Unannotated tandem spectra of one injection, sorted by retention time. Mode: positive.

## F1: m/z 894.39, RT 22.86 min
539.188 78.3
540.163 28.0
582.528 4.5
614.049 12.9
614.989 100.0
615.960 24.0

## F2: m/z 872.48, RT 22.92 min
533.227 6.6
534.159 2.4
592.198 5.3
593.155 100.0
594.131 30.6

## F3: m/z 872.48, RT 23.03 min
533.228 10.1
534.219 3.7
592.115 3.0
593.159 100.0
594.182 24.1

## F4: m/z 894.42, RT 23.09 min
539.198 96.8
540.170 33.1
582.852 6.2
614.028 17.6
614.934 100.0
615.990 25.2

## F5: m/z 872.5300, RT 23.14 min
533.193 14.4
534.146 5.3
592.114 4.1
593.156 100.0
594.151 34.0

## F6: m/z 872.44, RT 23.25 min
533.214 19.1
534.245 6.4
592.217 6.0
593.188 100.0
594.189 25.4

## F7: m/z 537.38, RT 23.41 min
208.849 4.7
248.069 2.4
254.098 2.3
268.174 2.6
325.859 8.1
331.109 3.5
337.053 2.4
346.005 4.4
359.158 4.5
383.067 3.3
386.132 3.1
399.001 9.3
400.049 5.0
411.993 2.3
413.001 3.2
444.122 100.0
445.093 40.8
453.167 2.2
454.013 2.1
521.262 10.3

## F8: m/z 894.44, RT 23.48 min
539.202 93.7
540.147 26.3
582.630 5.5
613.765 5.0
614.867 100.0
615.970 31.0

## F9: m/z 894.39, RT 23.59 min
538.590 5.3
539.220 90.1
540.241 32.9
570.234 3.0
582.625 7.0
614.034 17.8
614.964 100.0
615.970 32.3

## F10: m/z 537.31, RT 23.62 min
265.052 2.2
267.115 2.4
293.041 2.5
307.205 2.1
326.108 4.6
337.939 2.9
346.120 2.9
359.189 3.2
386.051 2.1
399.100 6.6
400.148 2.6
412.029 3.0
444.102 100.0
445.099 16.0
480.086 4.0
521.140 10.7

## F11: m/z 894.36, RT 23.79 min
539.194 89.3
540.160 31.6
582.669 6.0
613.974 14.3
614.927 100.0
615.917 20.1
638.622 2.4

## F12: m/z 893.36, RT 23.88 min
539.144 100.0
540.070 3.6
582.001 3.0
582.863 4.8
614.085 20.8
614.987 75.1
616.085 4.2
620.608 2.1
893.354 2.6

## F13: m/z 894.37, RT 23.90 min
539.201 86.9
540.221 40.8
582.422 3.9
614.228 16.8
614.985 100.0
615.894 17.7
817.023 2.6
877.557 2.1

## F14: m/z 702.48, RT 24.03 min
362.378 21.2
430.520 100.0
498.822 13.3
566.388 84.9
634.173 19.0

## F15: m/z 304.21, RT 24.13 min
91.113 20.1
212.133 100.0

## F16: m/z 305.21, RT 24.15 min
91.081 30.4
212.144 100.0
213.050 6.2

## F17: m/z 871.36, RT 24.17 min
246.938 5.8
359.432 13.6
533.048 29.0
534.199 6.4
563.877 7.4
593.216 100.0
594.372 13.6
595.668 2.3
615.160 5.7
616.050 2.6
632.648 3.5
634.411 3.8
643.156 5.9
644.960 3.1
648.990 3.6
650.486 2.9
653.275 6.4

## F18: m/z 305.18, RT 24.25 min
212.094 100.0
212.970 14.8
263.717 6.5

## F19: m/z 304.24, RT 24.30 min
91.932 2.4
211.185 3.9
212.051 100.0
213.093 12.8
301.874 2.1

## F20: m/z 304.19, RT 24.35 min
90.974 23.9
212.092 100.0
261.757 4.2

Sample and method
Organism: Microcystis aeruginosa
MS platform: LCQ Classic
Dataset: Microcystis aeruginosa
Repository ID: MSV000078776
